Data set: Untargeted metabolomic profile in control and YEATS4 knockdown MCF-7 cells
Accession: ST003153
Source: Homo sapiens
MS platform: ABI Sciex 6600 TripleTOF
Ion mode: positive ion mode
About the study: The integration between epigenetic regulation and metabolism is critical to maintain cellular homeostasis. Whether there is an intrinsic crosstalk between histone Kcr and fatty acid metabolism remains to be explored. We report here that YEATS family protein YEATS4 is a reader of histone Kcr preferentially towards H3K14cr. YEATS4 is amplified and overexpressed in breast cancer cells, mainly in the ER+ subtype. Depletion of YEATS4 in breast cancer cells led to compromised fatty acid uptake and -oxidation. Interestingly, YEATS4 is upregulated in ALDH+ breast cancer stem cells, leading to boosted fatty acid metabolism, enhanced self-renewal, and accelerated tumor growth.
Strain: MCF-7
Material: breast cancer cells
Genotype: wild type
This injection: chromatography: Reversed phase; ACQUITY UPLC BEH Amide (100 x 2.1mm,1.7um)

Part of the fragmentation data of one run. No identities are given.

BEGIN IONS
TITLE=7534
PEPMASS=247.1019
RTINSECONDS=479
56.0514 2
83.0387 2
84.0484 4
112.0461 3
119.0426 2
121.0583 2
136.0673 100
148.0684 8
162.0814 2
190.0846 3
202.0858 2
229.0920 2
230.0822 2
END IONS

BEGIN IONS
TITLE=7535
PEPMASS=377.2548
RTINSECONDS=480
58.0716 19
60.0752 19
84.0844 19
85.0330 19
99.0799 19
100.0784 74
101.0875 37
102.0847 37
117.1048 56
118.1015 37
119.0365 37
136.0641 100
148.0667 37
149.0739 19
169.1033 74
170.1044 37
171.0810 19
172.0603 19
174.0885 19
177.9499 19
230.1824 37
274.7596 37
END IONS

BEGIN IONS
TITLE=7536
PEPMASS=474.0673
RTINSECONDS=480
97.0549 20
112.0877 20
170.1081 20
182.0850 100
184.0797 20
212.0347 20
215.0783 20
226.1110 20
237.9050 20
239.1965 20
240.7771 20
262.0579 20
280.0355 20
310.2217 20
310.7814 17
314.1425 20
364.0775 20
375.0815 20
376.0920 100
376.2473 60
377.2348 40
394.1025 100
END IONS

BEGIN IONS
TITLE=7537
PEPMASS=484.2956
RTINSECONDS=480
58.0716 1
84.0844 3
97.0341 1
112.0565 1
129.1031 1
130.0469 1
131.0521 2
150.1018 1
177.0437 2
179.0559 2
184.0797 2
199.0803 2
211.0270 2
231.0468 3
235.0307 2
240.1756 2
298.0706 2
351.2539 7
355.0914 7
369.2795 2
394.1025 2
484.2996 100
END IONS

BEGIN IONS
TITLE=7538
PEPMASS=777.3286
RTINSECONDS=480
44.0496 18
72.0833 100
84.0484 25
101.0706 25
102.0592 25
183.0838 12
199.1497 18
200.1127 18
240.1038 12
241.1371 12
243.1578 12
428.2465 18
484.2903 59
599.3317 18
620.3662 25
652.0328 31
652.3594 25
652.6933 18
675.7136 40
676.0351 18
755.4193 18
755.7438 18
END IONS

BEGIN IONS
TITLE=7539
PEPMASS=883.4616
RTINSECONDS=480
244.1406 9
261.2213 9
271.1515 9
274.1054 9
300.1365 9
330.1512 19
374.2246 19
600.0097 19
646.8504 19
777.3892 19
798.6093 19
799.4792 19
799.9959 19
815.1160 19
829.4869 19
848.9760 19
851.6807 19
855.2855 19
875.0984 19
875.2939 19
876.1006 19
883.4706 100
END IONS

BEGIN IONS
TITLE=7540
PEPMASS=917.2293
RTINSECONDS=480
160.1548 13
179.0408 13
184.0854 13
223.0572 13
248.0627 13
266.7999 13
357.1654 13
367.1814 13
407.7329 13
474.1931 13
492.1372 25
548.1468 25
726.1816 38
770.1648 25
788.1785 25
855.2444 83
859.4664 25
883.4664 38
883.7170 38
883.9803 25
899.2215 38
917.2257 100
END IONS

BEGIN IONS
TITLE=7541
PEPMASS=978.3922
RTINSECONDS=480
142.8834 3
168.0705 3
184.0664 3
204.0926 9
219.0912 3
248.0871 3
263.0644 3
273.0966 3
356.1197 6
362.1440 3
366.1668 3
369.4550 3
385.9510 3
415.1617 9
451.1928 9
528.2175 16
788.1667 6
816.3402 9
855.2526 6
917.2300 6
960.3477 9
978.3924 100
END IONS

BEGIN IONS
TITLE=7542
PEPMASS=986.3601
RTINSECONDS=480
184.0816 60
204.0966 40
209.1285 20
209.8730 20
220.1763 20
228.8921 20
234.9467 20
248.1048 20
259.0996 20
260.8898 20
266.8068 20
267.8316 20
269.2641 40
275.0719 20
292.1100 20
300.1682 20
517.2223 20
523.2968 20
943.6059 40
978.4056 100
978.5199 40
978.6650 40
END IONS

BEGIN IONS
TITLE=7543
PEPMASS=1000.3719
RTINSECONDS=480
184.0778 12
245.0857 12
250.7660 6
293.2785 6
300.1682 6
317.1287 6
330.0950 6
342.2335 6
362.9709 6
387.1613 12
433.9365 12
684.6273 6
695.2624 6
700.1996 6
700.3633 6
898.9476 12
900.8237 12
920.9069 12
974.3041 17
986.3254 17
986.7448 12
1000.3576 100
END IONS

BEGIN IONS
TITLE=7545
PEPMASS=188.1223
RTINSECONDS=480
41.0398 8
56.0514 42
58.0662 38
59.0751 19
60.0839 23
67.0565 11
68.0522 5
78.0646 32
81.0719 6
82.0670 13
84.0471 90
85.0291 6
96.0841 9
97.0536 12
99.0939 6
100.0770 22
102.0564 5
117.1063 66
127.0910 5
130.0550 4
183.1562 100
184.1580 10
END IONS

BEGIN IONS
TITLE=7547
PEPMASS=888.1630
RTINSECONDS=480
136.0641 28
184.0760 15
204.0966 5
222.1053 5
232.0905 10
295.9997 5
297.1833 5
298.1143 5
308.1066 53
348.0899 15
410.0406 21
428.0576 10
485.3457 10
498.2419 10
546.2172 10
583.0634 10
620.6010 10
712.1243 100
790.0421 10
826.2199 10
871.3444 10
888.1639 21
END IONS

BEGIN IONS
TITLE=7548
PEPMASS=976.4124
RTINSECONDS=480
184.0779 6
308.1066 4
344.3662 1
359.1869 1
399.7501 1
411.0629 1
413.9286 1
602.0978 3
666.9672 3
712.1281 3
785.4311 3
888.2602 3
888.4822 4
953.5398 3
970.8113 3
974.1684 6
974.2824 4
974.4140 7
974.5500 7
974.6641 3
974.8747 3
976.4067 100
END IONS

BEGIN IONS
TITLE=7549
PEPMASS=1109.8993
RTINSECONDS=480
572.4565 1
785.4350 1
891.6436 1
921.4317 1
941.7291 1
967.6261 1
974.3000 1
974.5281 2
974.6509 1
976.1696 1
976.2838 6
976.4155 3
976.5341 3
976.6570 3
976.7844 2
976.9338 2
977.0436 1
977.1754 1
1106.6019 2
1106.7562 2
1107.1630 2
1109.9050 100
END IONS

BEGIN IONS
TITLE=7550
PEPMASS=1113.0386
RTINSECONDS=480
205.1017 2
215.7508 2
219.0892 2
231.7352 2
248.0229 2
1059.8188 4
1061.1002 4
1097.4344 4
1106.4757 4
1106.7656 4
1106.8965 4
1107.5044 4
1109.7692 6
1109.9050 57
1110.0454 62
1110.1907 75
1110.3264 100
1110.4763 34
1110.6074 26
1110.7620 6
1110.9119 4
1113.0536 81
END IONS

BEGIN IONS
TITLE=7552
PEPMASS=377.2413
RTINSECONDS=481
44.9308 33
60.0600 33
91.9418 33
100.0798 100
101.1088 33
102.0606 33
117.1093 67
129.1031 33
138.9199 33
153.0762 33
165.0507 33
169.1015 33
170.1155 33
171.1086 33
173.9977 33
188.9992 33
191.9727 33
213.0981 33
218.9332 33
230.1868 67
248.2022 33
253.1754 33
END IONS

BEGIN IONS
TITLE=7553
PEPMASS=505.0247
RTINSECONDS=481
57.0374 25
70.0586 25
81.0340 50
97.8694 25
129.1079 25
133.1439 25
136.0625 50
147.1175 25
179.8202 25
184.0798 50
202.0738 25
218.0690 25
230.1718 25
247.1053 100
258.1279 25
259.0680 25
262.1990 25
271.8231 25
310.1872 25
322.0405 25
345.0289 25
428.0227 75
END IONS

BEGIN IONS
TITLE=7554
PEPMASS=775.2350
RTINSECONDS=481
70.0668 20
120.0892 20
123.0487 20
184.0703 20
185.0631 20
213.0940 20
243.1075 20
246.0482 20
256.0840 40
274.0892 20
277.1176 20
316.2110 20
340.0661 20
355.0995 20
361.1393 20
376.2175 20
428.0110 20
460.3438 20
470.2658 20
484.1420 40
757.2360 60
775.2318 100
END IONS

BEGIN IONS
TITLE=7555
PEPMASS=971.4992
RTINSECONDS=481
72.0833 23
652.0258 20
675.7028 37
676.0389 20
708.7269 74
709.0674 56
709.4042 30
732.0866 32
737.7366 18
738.0802 32
755.4272 49
755.7556 92
756.0956 74
761.4223 19
785.0924 75
785.4429 100
785.7698 85
804.7892 25
828.1196 33
851.4717 33
851.8122 19
875.4812 23
END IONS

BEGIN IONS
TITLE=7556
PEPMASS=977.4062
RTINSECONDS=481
180.0917 8
184.0798 8
652.0150 8
675.7137 13
708.7418 8
709.0786 8
714.3651 8
731.7444 8
755.4349 17
755.7478 37
756.0956 13
761.7520 13
785.1199 13
785.4547 17
785.7737 13
804.1235 17
971.2886 13
971.4288 17
971.5383 21
971.6697 21
971.7880 100
971.9238 13
END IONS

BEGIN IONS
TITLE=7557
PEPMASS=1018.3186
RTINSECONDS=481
70.0680 67
184.0817 33
199.1141 33
346.2125 33
418.2401 33
467.6637 33
524.1846 33
553.6126 33
614.1792 67
969.2968 67
971.4156 67
971.6609 67
976.9118 67
977.1666 100
977.2896 100
977.4346 100
977.5488 100
977.6587 67
992.5190 100
992.8644 100
993.5287 67
1015.3667 67
END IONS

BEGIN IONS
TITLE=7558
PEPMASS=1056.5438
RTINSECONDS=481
233.1279 4
245.0880 4
257.2120 4
266.8941 4
499.4379 4
541.0858 4
599.5005 4
613.1696 8
971.5383 8
971.6741 8
977.1622 12
977.2720 8
977.4126 12
977.5488 8
986.4670 8
1018.0374 21
1018.2975 100
1018.5442 46
1018.7999 21
1023.8751 8
1038.1936 8
1053.6194 8
END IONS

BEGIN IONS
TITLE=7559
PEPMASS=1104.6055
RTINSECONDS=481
191.1830 5
193.9640 5
196.8913 5
207.2064 5
213.1289 5
338.2544 10
372.1261 10
375.2259 5
383.4510 5
383.7208 5
385.1619 5
386.9623 5
489.9916 5
522.8727 5
597.8293 5
614.6285 5
615.2141 5
745.0569 5
846.9299 5
977.2940 10
1056.5547 10
1104.6066 100
END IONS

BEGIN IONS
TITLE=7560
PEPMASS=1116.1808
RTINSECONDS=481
204.0966 12
209.9606 12
254.2611 12
268.3195 23
340.0453 23
567.1661 12
590.0409 23
599.8963 12
608.2968 12
614.3743 12
732.5087 12
734.8765 12
744.8767 12
748.4404 12
754.5197 12
1018.9479 23
1078.0601 23
1104.4945 23
1104.6393 23
1105.0924 23
1113.1942 23
1116.1877 100
END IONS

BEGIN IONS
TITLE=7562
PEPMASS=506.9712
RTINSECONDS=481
97.0329 60
136.0626 60
137.0693 40
139.1702 20
141.0450 60
145.1706 20
150.0486 20
174.9167 20
177.0271 20
178.0795 20
180.0956 40
184.0761 100
200.9389 80
227.0717 80
280.9090 80
296.9704 60
329.0264 100
376.9351 60
392.9349 40
409.1109 60
427.0148 60
465.9940 40
END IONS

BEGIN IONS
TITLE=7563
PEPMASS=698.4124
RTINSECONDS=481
86.1004 5
115.0909 5
126.0618 5
147.0699 2
169.1126 2
172.8855 2
173.1036 2
184.0761 2
185.0078 2
195.1227 5
264.1303 2
268.2852 2
290.2686 2
295.1109 2
297.0382 2
310.1924 10
369.1260 5
407.2568 5
504.2963 56
601.3503 7
651.0543 5
698.4055 100
END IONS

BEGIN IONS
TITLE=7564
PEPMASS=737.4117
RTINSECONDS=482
70.0657 47
84.0485 31
208.0672 16
213.0983 16
213.2707 16
240.1520 31
245.0860 47
259.1203 31
276.1314 31
316.1238 78
317.1266 31
357.2349 31
387.1590 78
388.1717 31
504.3152 31
656.2606 31
698.4203 62
698.7397 31
710.9479 31
731.4182 31
731.7565 31
737.4167 100
END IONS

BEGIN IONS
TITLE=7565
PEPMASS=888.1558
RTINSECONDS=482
70.0727 11
76.0232 11
86.0952 11
184.0800 16
222.1118 11
308.0970 100
312.1236 11
578.2889 11
614.1728 11
632.1558 11
651.9044 11
652.1484 11
709.2888 11
712.1287 83
737.4129 11
737.7411 11
737.8976 11
790.0705 11
826.2005 11
839.9677 11
853.3271 11
888.1479 27
END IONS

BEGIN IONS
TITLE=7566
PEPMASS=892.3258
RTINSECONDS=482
70.0645 7
197.9024 3
201.0943 3
204.0908 3
255.8414 3
260.1665 3
288.1319 3
291.9807 3
418.7954 7
458.1697 3
461.7625 3
466.4917 3
475.1398 3
486.2816 3
504.1038 3
515.0199 3
690.2585 7
716.4143 7
716.8733 7
883.9772 7
886.4567 7
892.3244 100
END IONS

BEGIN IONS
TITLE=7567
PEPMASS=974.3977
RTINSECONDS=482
180.0938 100
END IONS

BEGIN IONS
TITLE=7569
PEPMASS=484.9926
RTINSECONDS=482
58.0652 7
69.0355 5
84.0833 25
85.0863 7
97.0315 100
112.0536 5
177.0009 5
184.0761 5
209.0617 9
227.0739 20
240.1781 5
258.9326 5
351.2596 44
352.2560 51
356.0936 5
369.2664 7
370.2717 18
387.0097 5
END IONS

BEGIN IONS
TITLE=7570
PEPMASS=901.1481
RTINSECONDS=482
70.0657 3
86.0991 2
168.0707 2
184.0761 2
204.0888 2
264.7473 1
484.2940 1
485.3058 7
524.5134 1
534.2949 1
589.7069 1
620.3669 1
639.2390 1
727.8763 1
755.3970 1
866.1384 1
866.4652 1
868.7792 1
886.4776 1
892.5091 1
898.3630 1
901.1453 100
END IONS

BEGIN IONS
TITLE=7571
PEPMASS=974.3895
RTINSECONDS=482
180.0938 100
785.7784 1
795.3132 1
901.1495 1
901.4828 1
909.1577 1
972.0518 1
972.3059 1
972.4155 1
END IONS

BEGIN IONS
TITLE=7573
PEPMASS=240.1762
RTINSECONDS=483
46.9068 50
76.9253 50
83.9879 50
96.0511 50
98.9821 100
138.0897 50
149.0330 50
150.8778 43
151.1075 43
158.9692 43
160.2013 43
162.1800 43
162.9505 50
166.0236 43
167.0919 43
167.9614 43
168.8149 43
173.8459 43
177.1468 43
180.9265 43
184.0762 43
188.9801 43
END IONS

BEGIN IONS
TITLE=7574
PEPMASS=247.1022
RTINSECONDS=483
56.0494 2
83.0375 2
84.0459 3
112.0432 1
119.0382 2
136.0659 100
148.0669 5
174.0869 2
190.0810 1
202.0741 1
230.0783 2
END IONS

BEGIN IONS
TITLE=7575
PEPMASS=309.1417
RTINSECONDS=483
58.9963 19
68.9526 10
76.0232 100
77.0264 33
81.0353 14
84.0511 19
85.0487 14
97.0315 19
116.0200 19
117.0228 10
130.0519 24
136.0642 33
142.0365 14
143.0399 10
144.0721 10
145.0216 14
147.0801 10
162.0315 10
163.0349 10
170.0680 10
179.0599 10
208.0612 14
END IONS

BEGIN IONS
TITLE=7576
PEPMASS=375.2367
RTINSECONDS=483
58.0674 3
60.0818 8
71.9892 2
81.0720 2
84.0833 3
94.0657 2
100.0757 46
110.0676 3
117.1049 21
127.0896 3
129.1048 3
140.0753 3
169.1054 22
187.1127 5
228.1807 10
246.1962 3
257.1243 3
288.1749 3
299.1395 3
316.1638 3
321.9021 3
375.2399 100
END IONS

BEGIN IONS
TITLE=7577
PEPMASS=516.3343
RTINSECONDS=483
55.9032 25
85.0474 25
100.0771 50
102.9272 25
103.0627 25
117.1019 25
140.8465 25
169.1090 75
184.0781 25
194.9755 25
228.1765 75
234.1034 75
239.0773 25
308.7807 21
313.7595 21
314.7834 21
315.1102 21
320.0138 50
369.2746 25
375.2372 100
420.4854 25
514.7426 25
END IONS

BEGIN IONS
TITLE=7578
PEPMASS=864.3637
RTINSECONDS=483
72.0810 100
114.0575 100
227.0548 100
243.1669 50
300.1223 100
336.1540 50
356.1732 50
366.1592 50
367.1657 100
376.1497 50
380.4467 50
385.2258 50
391.1457 50
414.2093 50
477.7411 50
486.2166 50
500.2616 50
529.1908 100
609.3273 100
702.7242 100
732.7454 100
813.9739 100
END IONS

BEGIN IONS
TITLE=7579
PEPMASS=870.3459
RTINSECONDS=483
179.0580 18
183.0879 18
185.0881 18
186.0741 18
204.0888 100
205.0677 18
222.1119 91
229.1221 18
325.1352 18
366.1646 36
384.1535 73
385.2175 18
396.9763 18
408.1309 18
413.2202 18
546.2309 55
599.3394 36
690.2770 55
708.3086 55
755.7370 36
852.3340 55
870.3334 91
END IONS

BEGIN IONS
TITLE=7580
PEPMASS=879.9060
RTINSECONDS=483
48.9833 21
61.0179 21
119.9107 21
184.0762 10
222.1035 21
250.9333 10
294.2882 10
323.1843 21
325.1326 10
371.7390 10
384.1783 10
444.3654 10
470.2053 10
492.8615 10
507.6060 10
508.0304 10
518.7583 10
528.2020 10
537.1021 10
546.2309 21
569.9078 10
879.9038 100
END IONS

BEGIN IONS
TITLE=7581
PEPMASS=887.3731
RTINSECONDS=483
53.0663 6
72.0834 6
74.9098 6
138.0567 13
156.8376 6
163.0743 6
173.1000 6
204.0948 46
222.1035 68
319.1671 13
325.1301 13
366.1565 19
384.1645 26
528.2311 13
546.2277 26
690.2770 32
708.2824 100
852.3464 58
870.3541 45
879.6954 13
879.9038 13
880.4542 13
END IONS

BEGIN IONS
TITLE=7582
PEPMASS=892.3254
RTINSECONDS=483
86.0991 100
136.0741 67
184.0800 33
200.0752 33
222.1119 33
234.0174 33
261.7353 33
297.1569 33
316.1364 33
348.6884 33
366.1458 33
373.8636 33
386.8521 33
429.0996 33
577.7484 33
612.9058 33
630.2703 33
635.1628 33
656.2031 33
690.2549 33
887.2478 67
887.4822 67
END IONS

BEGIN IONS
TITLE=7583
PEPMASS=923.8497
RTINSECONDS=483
147.0648 3
200.1110 3
204.0687 3
293.0960 3
302.3322 3
443.1753 3
460.5222 3
462.5178 3
469.1758 3
484.1394 7
492.4653 3
494.2540 3
611.9633 3
613.1876 3
647.3553 7
656.5884 3
671.0355 3
676.0031 3
686.2582 3
686.5086 3
892.3203 33
923.8403 100
END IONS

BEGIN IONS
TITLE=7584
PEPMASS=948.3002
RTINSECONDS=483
133.0614 28
301.1555 100
302.1489 35
316.1313 35
387.1701 46
915.2488 28
915.4869 61
923.8531 48
943.7582 28
943.9914 58
944.2332 47
945.3261 28
945.5594 56
945.8361 28
END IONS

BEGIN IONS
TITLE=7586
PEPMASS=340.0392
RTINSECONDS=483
60.0829 2
71.0704 4
84.0472 4
86.0978 32
104.1083 4
107.9955 2
111.0502 2
125.0053 4
127.0420 2
131.0459 2
155.0843 2
182.0833 2
184.0857 4
185.0824 2
207.0144 2
218.9251 14
236.9330 11
244.9408 4
253.2718 2
262.9554 100
280.9727 8
322.0332 18
END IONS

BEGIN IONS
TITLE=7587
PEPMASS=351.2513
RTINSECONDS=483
59.0838 18
70.0669 18
86.1030 36
91.0171 36
123.0504 36
126.0240 18
130.0567 18
136.0610 18
138.8405 18
177.0234 18
181.8615 18
187.0934 18
209.0760 18
220.1349 18
229.2689 18
231.1561 18
236.9438 18
255.2955 18
262.2243 18
262.9576 91
322.0307 36
351.2517 100
END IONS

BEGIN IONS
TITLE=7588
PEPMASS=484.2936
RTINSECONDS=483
84.0820 3
351.2491 4
369.2638 1
484.2971 100
END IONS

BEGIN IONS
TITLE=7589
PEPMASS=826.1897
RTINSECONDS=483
70.0657 2
84.0858 2
316.1713 2
351.2596 9
369.2692 2
370.6802 2
411.2286 2
445.4682 2
482.8168 2
484.2971 100
585.5745 2
667.3890 2
738.4132 2
738.9021 2
808.3902 2
826.1965 34
END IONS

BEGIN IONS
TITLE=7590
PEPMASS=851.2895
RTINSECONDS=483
86.0978 12
184.0876 12
188.9144 6
199.0389 6
204.0928 6
208.0206 6
208.8850 6
225.7564 6
241.0981 6
321.8618 12
400.9006 12
557.2233 12
722.2190 12
749.3911 12
771.0436 12
825.9421 54
826.2127 30
826.4390 100
826.7016 18
826.8107 12
833.3417 12
848.6658 12
END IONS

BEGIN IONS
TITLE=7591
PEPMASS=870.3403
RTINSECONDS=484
70.0669 11
86.0965 11
137.9725 11
163.0690 17
184.0742 11
204.0948 64
222.1035 100
325.1276 11
366.1565 22
374.2061 11
384.1618 28
522.4073 11
523.6094 11
528.2214 22
546.2211 41
655.3430 11
690.2770 22
708.2824 28
738.2490 11
748.1490 11
851.3086 17
852.3587 28
END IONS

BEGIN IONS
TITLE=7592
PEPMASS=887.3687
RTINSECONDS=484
70.0692 11
72.0834 11
86.1004 11
163.0672 17
184.0742 22
204.0928 46
222.1014 100
239.1164 6
308.1020 11
325.1174 11
366.1565 11
384.1618 39
528.2246 11
535.1367 11
546.2309 28
690.2844 22
708.2824 40
709.3675 11
749.3873 11
852.3340 22
870.3583 39
884.9636 11
END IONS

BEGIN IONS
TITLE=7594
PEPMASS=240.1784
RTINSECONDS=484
45.0326 50
58.0727 50
89.0649 50
123.8609 50
128.1104 50
149.9265 100
160.0857 50
180.8868 50
181.0589 43
181.1610 43
185.1895 43
186.1278 43
188.1908 43
189.8951 43
190.0094 43
192.0859 43
192.7838 43
193.1646 43
194.2266 43
195.1109 50
226.9554 50
240.1782 50
END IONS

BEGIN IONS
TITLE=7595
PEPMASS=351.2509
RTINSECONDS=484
58.0674 16
84.0794 16
87.0537 16
97.8625 16
110.0809 16
123.0583 31
129.0809 16
144.1025 16
159.9915 16
171.0371 16
184.0648 16
196.1035 16
211.1519 16
230.9510 16
240.1717 31
267.1264 16
274.1477 16
275.9564 16
278.1506 16
333.1795 31
346.6917 16
351.2545 100
END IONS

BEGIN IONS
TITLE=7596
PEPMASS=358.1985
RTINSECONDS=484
60.0829 2
70.0704 2
81.0341 7
84.0485 2
86.1004 7
87.1114 2
87.9055 5
98.9877 7
101.1131 2
109.0247 10
125.0069 5
127.0421 10
136.0676 5
158.9161 2
175.1269 10
184.0762 100
207.0104 2
208.1099 2
218.9418 2
225.0159 5
323.0101 5
351.2466 5
END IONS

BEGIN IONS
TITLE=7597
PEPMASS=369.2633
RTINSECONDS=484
71.0739 17
84.0820 17
87.9529 17
97.0302 34
104.1083 34
105.1145 17
124.9990 17
127.0072 17
129.1033 17
184.0800 84
185.0824 50
186.0799 84
192.9771 17
195.0266 17
207.0104 17
230.9404 17
240.1825 17
241.1658 50
256.9126 17
262.1425 17
320.0893 17
369.2666 100
END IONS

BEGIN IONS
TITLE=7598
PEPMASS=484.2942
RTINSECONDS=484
84.0833 2
351.2519 4
369.2585 1
484.2973 100
END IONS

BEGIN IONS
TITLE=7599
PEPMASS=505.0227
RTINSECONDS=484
247.1056 2
351.2598 3
369.2693 1
484.3004 100
END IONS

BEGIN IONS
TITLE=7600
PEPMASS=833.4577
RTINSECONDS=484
70.0669 13
86.0965 6
104.0510 6
155.0143 6
156.1134 6
261.8491 6
272.1085 6
315.2200 6
316.1289 6
328.1069 6
346.3777 6
355.0735 13
356.0779 6
371.9233 6
374.1627 13
411.2202 6
424.7846 6
455.4635 6
469.2186 6
504.7794 6
738.4019 19
833.4556 100
END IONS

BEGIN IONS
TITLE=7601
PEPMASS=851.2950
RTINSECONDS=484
70.0634 9
184.0743 9
191.1599 4
204.0929 4
249.0158 4
292.1297 4
339.9629 4
377.1481 4
512.7040 4
522.8766 4
523.6514 4
526.8916 4
528.2409 4
544.9541 4
609.1887 4
619.4784 4
639.3245 4
833.1270 9
833.4637 17
833.8127 9
834.1333 9
851.2842 100
END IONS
